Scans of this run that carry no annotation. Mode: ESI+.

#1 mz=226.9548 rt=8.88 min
#Ion m/z, height
87.1085, 9
90.9774, 92
92.9821, 9
109.0987, 11
111.0746, 8
138.9675, 10
146.9534, 11
149.1141, 7
155.1055, 8
158.9643, 100
160.9677, 9
175.1433, 6
184.9838, 8
185.1055, 8
196.2086, 9
198.1885, 11
210.0519, 4
225.1392, 8

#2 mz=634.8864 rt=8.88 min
#Ion m/z, height
90.9700, 16
115.0732, 15
158.9598, 14
211.0907, 12
226.8342, 12
226.9508, 79
227.0050, 19
251.1910, 12
294.8684, 14
294.9299, 12
309.2835, 14
346.1877, 12
362.9273, 19
406.3344, 13
424.7741, 16
430.7667, 12
430.9154, 100
476.3000, 14
502.9100, 15
557.4407, 22
564.3778, 12
566.8826, 14
570.3461, 12
571.3296, 13
600.9070, 15
605.4149, 15
615.0679, 18
615.4015, 17
615.8523, 15
616.8792, 18
624.9712, 18
631.9306, 13
632.4156, 13
632.4572, 12
632.8007, 13
632.9158, 12

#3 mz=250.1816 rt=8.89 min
#Ion m/z, height
90.9738, 100
228.9837, 76
229.0379, 65

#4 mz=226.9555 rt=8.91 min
#Ion m/z, height
90.9762, 38
91.0270, 3
91.0744, 3
93.0704, 12
98.9623, 12
145.9716, 10
158.9640, 100
159.9199, 5
159.9651, 12
174.8278, 13
225.1423, 14

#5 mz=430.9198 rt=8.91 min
#Ion m/z, height
90.9801, 28
91.0536, 21
158.1018, 13
158.9667, 43
163.1175, 23
194.0586, 14
199.1275, 17
203.9550, 21
210.9955, 15
212.9092, 19
213.1617, 16
226.9513, 100
227.9558, 17
230.1469, 7
250.2024, 27
252.0965, 12
265.0753, 14
270.1895, 20
294.9313, 24
300.0095, 6
313.2517, 16
317.2061, 13
320.3021, 17
336.3173, 13
337.3355, 19
343.3300, 11
354.3234, 22
362.9199, 14
365.0037, 15
393.3519, 15
394.3701, 16
411.3527, 25
412.3738, 15
428.2940, 20
429.3029, 17
429.3653, 37

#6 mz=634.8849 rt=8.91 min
#Ion m/z, height
158.9624, 25
166.0969, 16
171.0983, 13
185.1408, 18
195.0960, 17
226.9535, 100
236.1712, 14
273.2084, 17
276.1482, 15
279.2035, 13
294.9524, 12
320.8611, 15
360.3191, 11
362.9332, 11
384.8321, 16
406.3250, 14
407.3253, 15
430.9120, 38
440.3956, 16
456.7791, 12
474.9384, 17
501.3195, 17
510.3360, 12
547.0242, 13
567.2872, 13
583.6304, 14
591.7390, 14
610.7653, 16
611.0750, 18
616.4046, 16
627.4248, 23
631.4303, 13
631.6460, 18
631.9159, 17
632.4192, 18
632.5410, 12

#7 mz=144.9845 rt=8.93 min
#Ion m/z, height
80.9837, 1
85.0603, 2
89.9146, 1
90.9453, 1
92.9129, 1
95.1304, 1
96.9604, 1
97.1093, 1
103.9558, 16
103.9827, 1
105.9546, 2
115.8509, 1
121.9666, 67
122.9632, 2
122.9801, 1
123.9369, 1
123.9639, 6
124.9951, 1
131.9617, 23
131.9899, 2
132.9253, 1
132.9665, 1
133.9602, 4
138.9298, 1
144.9830, 100

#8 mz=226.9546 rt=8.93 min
#Ion m/z, height
77.0910, 8
90.9760, 81
121.1040, 11
158.9639, 100
159.0131, 10
159.9674, 11
172.0801, 9
175.1484, 14
181.1655, 9
184.9809, 11
226.9517, 9

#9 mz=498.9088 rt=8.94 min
#Ion m/z, height
90.9737, 13
90.9871, 14
158.9619, 16
159.9698, 9
182.8934, 13
226.9507, 100
227.9592, 19
250.1831, 13
252.8895, 12
262.2399, 11
294.9295, 8
320.8641, 8
325.2784, 8
349.2949, 11
360.3110, 12
362.9350, 14
363.9173, 13
364.9841, 6
365.1399, 12
377.3662, 4
388.8718, 11
405.6768, 7
410.9811, 10
428.9644, 9
429.3270, 10
430.9120, 12
433.1965, 12
433.3248, 7
444.3683, 9
456.4129, 14
459.3277, 8
479.3771, 5
492.8680, 4
496.3219, 12
497.3460, 15
497.3903, 12

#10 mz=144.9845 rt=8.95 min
#Ion m/z, height
79.0112, 1
90.9149, 1
95.0664, 1
99.0313, 1
99.9060, 1
103.9548, 22
104.0298, 1
104.9615, 2
105.9548, 2
108.0025, 1
111.9186, 1
121.8821, 1
121.9348, 1
121.9664, 65
122.9711, 3
123.8704, 1
123.9650, 5
124.0210, 1
131.9619, 36
132.1697, 1
132.9628, 1
133.9613, 2
133.9820, 1
142.9930, 1
143.0382, 2
144.9823, 100

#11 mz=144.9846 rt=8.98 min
#Ion m/z, height
78.9229, 1
80.9572, 1
86.0223, 1
87.8766, 1
100.8704, 1
103.9552, 11
104.9566, 1
105.9572, 2
120.0887, 1
121.9377, 1
121.9665, 51
122.9681, 1
123.9125, 1
123.9629, 6
126.8943, 1
128.1609, 1
131.8705, 1
131.9617, 14
132.9655, 1
133.9599, 1
136.9330, 1
137.8281, 1
144.9831, 100

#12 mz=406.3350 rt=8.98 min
#Ion m/z, height
97.1035, 3
158.9755, 2
172.1454, 2
184.1596, 2
191.2072, 4
210.1843, 3
226.9449, 3
269.0397, 3
285.1861, 2
326.2764, 3
338.3622, 2
339.1528, 3
360.3215, 11
361.3312, 16
362.2085, 2
363.1704, 4
374.3168, 3
388.9386, 4
399.9734, 3
404.3043, 3
404.3520, 1
404.6962, 1
406.3305, 100

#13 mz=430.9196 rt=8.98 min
#Ion m/z, height
90.9775, 23
90.9908, 16
158.9633, 55
159.9642, 20
160.0530, 6
162.0138, 20
188.1589, 18
194.7987, 14
226.9514, 100
227.1786, 4
227.9165, 7
227.9435, 14
237.1560, 14
239.1784, 14
243.9070, 21
292.7956, 15
294.9399, 26
336.3387, 13
339.3396, 18
361.3310, 13
362.9151, 31
365.1628, 13
389.9786, 13
412.3606, 15
414.3058, 21
428.3058, 14
429.3736, 38

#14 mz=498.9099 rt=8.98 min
#Ion m/z, height
90.9756, 31
99.0789, 10
151.1143, 11
158.9630, 64
159.9624, 13
184.8863, 13
225.2255, 6
226.7741, 10
226.9536, 100
227.9514, 13
228.9805, 17
245.1852, 15
255.2412, 26
294.9398, 12
301.2021, 10
320.8571, 11
356.7603, 5
360.3111, 6
360.7378, 11
362.9283, 23
363.1932, 5
401.2790, 17
414.1763, 9
430.9131, 19
443.3085, 14
449.7167, 9
455.2879, 14
461.3503, 13
466.3140, 16
468.2829, 14
495.3524, 6
497.3639, 14

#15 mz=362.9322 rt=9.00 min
#Ion m/z, height
90.9756, 21
158.9648, 30
159.1887, 4
189.1778, 10
226.9509, 100
227.1067, 5
293.1156, 6
294.9228, 16
295.0833, 20
304.8751, 8
347.2613, 17
361.2403, 18

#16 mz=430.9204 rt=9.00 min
#Ion m/z, height
90.9762, 8
146.9799, 7
158.9628, 23
159.9675, 6
160.1209, 9
161.0331, 3
177.1226, 11
178.9987, 8
185.8800, 13
221.2205, 8
226.9209, 11
226.9524, 100
227.9554, 19
239.1938, 11
294.9365, 6
303.1622, 6
336.3236, 9
360.3300, 11
362.9248, 14
362.9401, 16
363.0151, 8
365.8015, 3
383.2922, 6
411.3520, 7
413.3754, 6
428.3347, 5
429.3705, 14

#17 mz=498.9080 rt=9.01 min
#Ion m/z, height
90.9415, 9
90.9742, 18
91.9780, 13
150.1161, 7
151.0556, 4
158.9647, 24
184.8863, 13
187.8617, 2
190.1034, 10
226.9522, 100
226.9970, 10
227.1486, 6
227.9616, 10
294.9328, 19
319.2668, 16
355.1844, 11
360.3149, 11
361.1722, 10
362.9241, 12
362.9696, 16
363.9402, 17
388.3271, 10
388.9543, 10
391.8620, 9
427.3269, 12
429.3024, 13
430.9198, 20
433.3250, 10
456.1412, 11
456.8295, 8
457.2929, 12
475.4060, 12
481.4215, 11
496.1805, 18
496.2646, 7

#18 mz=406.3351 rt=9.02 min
#Ion m/z, height
135.0036, 15
135.0544, 14
155.9310, 23
200.8622, 11
226.9524, 31
250.8785, 14
267.9348, 20
269.9535, 16
272.8528, 16
273.0729, 17
294.9395, 17
304.2292, 9
338.7496, 8
343.1523, 7
345.2146, 7
348.3289, 16
355.1128, 9
355.4276, 27
358.3768, 14
360.3229, 100
361.3252, 16
362.3240, 19
367.3557, 13
386.8545, 16
397.9194, 7
400.1559, 14
401.9819, 11
404.2038, 11
404.3197, 16

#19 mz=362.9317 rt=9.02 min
#Ion m/z, height
90.9775, 48
91.0666, 17
91.1197, 12
158.9604, 65
161.1263, 20
203.0524, 35
226.9514, 100
227.9793, 18
232.2084, 13
241.2184, 23
273.2175, 13
276.0649, 20
296.9922, 20
303.1514, 16
359.2432, 9
361.1038, 24
361.2625, 17
361.3110, 25

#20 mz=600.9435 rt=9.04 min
#Ion m/z, height
81.0302, 35
100.0889, 32
115.1114, 65
117.0848, 32
158.9670, 100
173.1555, 66
175.1393, 39
181.0556, 31
185.1322, 35
211.1423, 32
214.1602, 83
219.1811, 29
226.9448, 32
226.9715, 31
227.9583, 31
231.2276, 46
242.1118, 32
243.1820, 49
255.1583, 34
272.1962, 82
272.7083, 40
298.9213, 41
312.2275, 51
330.7453, 53
345.2441, 29
362.9217, 64
371.2524, 36
387.0423, 32
387.2575, 35
394.1756, 42
533.3745, 31
569.3955, 29
577.0514, 29
590.3741, 36
598.4758, 30
598.9234, 34

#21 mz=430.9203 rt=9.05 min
#Ion m/z, height
90.9755, 13
90.9907, 14
158.9651, 37
177.1223, 14
187.9050, 11
205.1774, 12
210.9862, 10
225.2848, 6
226.0077, 14
226.1333, 4
226.9522, 100
226.9787, 29
227.1092, 3
227.9617, 7
230.0164, 9
250.8721, 9
253.1925, 16
255.9529, 8
294.9496, 8
295.9408, 15
303.3105, 14
339.0386, 9
361.6593, 4
362.9228, 17
380.9513, 15
384.2888, 13
388.3264, 9
388.8359, 4
389.2282, 7
390.1625, 4
428.3073, 21
429.2480, 7
429.3181, 13
429.3713, 35

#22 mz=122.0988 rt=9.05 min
#Ion m/z, height
94.0588, 9
103.9542, 14
104.9532, 7
105.0652, 9
106.0808, 7
107.0744, 9
122.0958, 100

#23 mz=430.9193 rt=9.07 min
#Ion m/z, height
90.9751, 54
95.0818, 8
118.9643, 4
135.0729, 3
155.0383, 9
158.9655, 66
184.8779, 6
193.1200, 6
195.9992, 8
207.0990, 6
226.8876, 5
226.9507, 100
227.9192, 5
227.9534, 23
228.8508, 4
228.9471, 9
230.2005, 3
251.1242, 8
267.0890, 13
294.9437, 5
296.9441, 8
320.8566, 5
360.3218, 4
361.1603, 9
362.9193, 28
363.9206, 8
383.2799, 5
385.3032, 5
390.1429, 7
411.3677, 8
412.3686, 10
428.2270, 9
428.2805, 7
429.3044, 8
429.3303, 14
429.3736, 14

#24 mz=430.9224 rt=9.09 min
#Ion m/z, height
87.0786, 8
90.9774, 13
155.9759, 7
156.9958, 8
158.9656, 23
170.0747, 6
224.9599, 4
226.8758, 8
226.9517, 100
226.9869, 9
227.2204, 2
227.2414, 2
227.9572, 10
294.9434, 6
295.9421, 6
296.9547, 4
303.3040, 4
311.3018, 6
362.9303, 20
363.9438, 10
365.1474, 8
365.9040, 8
369.3508, 3
371.1607, 4
382.3426, 9
382.3737, 6
393.0200, 8
411.3641, 6
420.6523, 2
421.2030, 2
421.7746, 4
428.2397, 9
428.3385, 7
429.3056, 6
429.3316, 5
429.3681, 8

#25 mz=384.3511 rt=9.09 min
#Ion m/z, height
92.0543, 18
107.0910, 16
109.0986, 18
123.1146, 18
147.9409, 16
149.1309, 12
181.1628, 16
181.9613, 21
184.1618, 15
222.1116, 24
231.8571, 13
240.2313, 12
240.2559, 13
296.2868, 15
297.3009, 19
301.2192, 18
304.3126, 19
319.1743, 12
321.3185, 10
322.3048, 15
325.7340, 8
338.3416, 100
338.7938, 8
339.3461, 18
340.3402, 15
340.7328, 13
350.7198, 15
382.1443, 21
382.3426, 11
384.3517, 10

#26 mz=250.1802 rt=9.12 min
#Ion m/z, height
229.0285, 18
250.1778, 100

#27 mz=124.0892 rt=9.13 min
#Ion m/z, height
105.9513, 44
124.0858, 100

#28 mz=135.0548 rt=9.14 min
#Ion m/z, height
115.9684, 18
123.9543, 17
135.0532, 100

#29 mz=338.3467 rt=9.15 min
#Ion m/z, height
100.0728, 100
109.0983, 100
121.0992, 82
153.1202, 72
198.1850, 64
242.8175, 46
247.7587, 42
247.9292, 20
265.2589, 98
311.0651, 62
321.3195, 88
322.3189, 36
336.1263, 64

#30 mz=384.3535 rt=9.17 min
#Ion m/z, height
95.0818, 25
97.1033, 22
112.0911, 19
114.0917, 5
123.1101, 21
125.0928, 20
135.1122, 19
142.1212, 21
149.1308, 17
156.1422, 18
157.1552, 17
163.1419, 24
195.1705, 20
197.1536, 16
198.1860, 41
207.2021, 20
209.2279, 19
223.2063, 24
234.1670, 16
240.2311, 6
265.2463, 23
303.3079, 22
304.3133, 20
321.3206, 20
327.2069, 16
336.0137, 13
337.6780, 7
338.3414, 100
338.3873, 12
339.0864, 6
339.2878, 16
339.3384, 45
340.3509, 13
341.3606, 17
364.3002, 15
366.8477, 22

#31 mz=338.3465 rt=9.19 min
#Ion m/z, height
97.1014, 81
110.1041, 71
111.0912, 79
114.0875, 100
114.9195, 44
135.1146, 63
139.1103, 77
193.1921, 85
209.1878, 69
257.0679, 87
278.1373, 48
282.7630, 73
283.2816, 62
296.3518, 63
297.9252, 62
303.3177, 85

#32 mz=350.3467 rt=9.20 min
#Ion m/z, height
91.0667, 13
137.1284, 24
175.9440, 15
207.1793, 24
218.9605, 8
221.2204, 31
226.9507, 16
264.1529, 19
307.2651, 15
309.2446, 8
350.3429, 100

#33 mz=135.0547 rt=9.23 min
#Ion m/z, height
83.0021, 16
120.0839, 22
121.0885, 20
123.9654, 22
135.0530, 100

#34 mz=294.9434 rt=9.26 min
#Ion m/z, height
90.9760, 19
103.9107, 1
156.8138, 6
158.8625, 5
158.9051, 4
158.9643, 48
159.0405, 4
160.1861, 3
169.2121, 3
180.1417, 6
182.8986, 2
191.1162, 7
216.0686, 5
217.0431, 4
220.8566, 2
221.0487, 5
224.8136, 2
226.0647, 5
226.8842, 4
226.9086, 4
226.9519, 100
227.0015, 7
227.1813, 1
227.8802, 4
227.9583, 5
246.1542, 10
251.1432, 6

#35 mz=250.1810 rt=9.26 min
#Ion m/z, height
80.9461, 31
138.0100, 32
229.0344, 31
250.1787, 100

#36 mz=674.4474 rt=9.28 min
#Ion m/z, height
107.9674, 14
158.9629, 16
158.9830, 15
226.9509, 15
233.1823, 17
255.1617, 13
302.2141, 13
347.2241, 12
357.2260, 12
378.8937, 13
414.2288, 13
417.2121, 14
471.3172, 13
502.8827, 13
525.2769, 16
532.8173, 13
539.2374, 18
589.3556, 15
590.4133, 13
611.6492, 13
632.5149, 13
634.4218, 12
639.4305, 14
640.4424, 100
640.9457, 88
641.1716, 16
641.4523, 66
641.9352, 47
642.4490, 16
642.7033, 13
649.4108, 17
650.3790, 14
653.4407, 13
653.4916, 13
657.1671, 13
671.7661, 17

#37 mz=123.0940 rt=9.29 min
#Ion m/z, height
78.8805, 52
103.9595, 51
105.0715, 23
105.9537, 68
123.0936, 100

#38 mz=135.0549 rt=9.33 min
#Ion m/z, height
80.7620, 30
118.1850, 100
119.0644, 39

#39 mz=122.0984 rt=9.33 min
#Ion m/z, height
103.9561, 45
107.0730, 43
109.8561, 11
122.0954, 100

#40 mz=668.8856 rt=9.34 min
#Ion m/z, height
120.1627, 28
123.0442, 30
156.9910, 31
158.9659, 37
214.1469, 32
226.9525, 70
261.0146, 32
278.1874, 40
283.2602, 34
284.8438, 49
301.7375, 37
311.2906, 31
329.1926, 29
342.2142, 39
372.2424, 30
399.2860, 43
417.2052, 37
430.9227, 100
434.3193, 28
465.2199, 30
473.9159, 32
488.8152, 42
584.5960, 32
620.8170, 31
627.3945, 48
633.4107, 30
633.4380, 45
640.4574, 55
640.9406, 30
657.2187, 34
659.4076, 54
665.4933, 29
665.9551, 41
666.2374, 36
666.3041, 34
666.8637, 32

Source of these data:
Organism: Homo sapiens
Acquired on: maXis
Material: swab of mobile phone surface
Method: C18 reverse phase, ESI positive, maXis
Extract: ethanol-water (1:1)
Study: Trace detection of skin molecules on objects Volunteers 12-39 MS/MS Data
Keywords: Skin, Phone, traces.
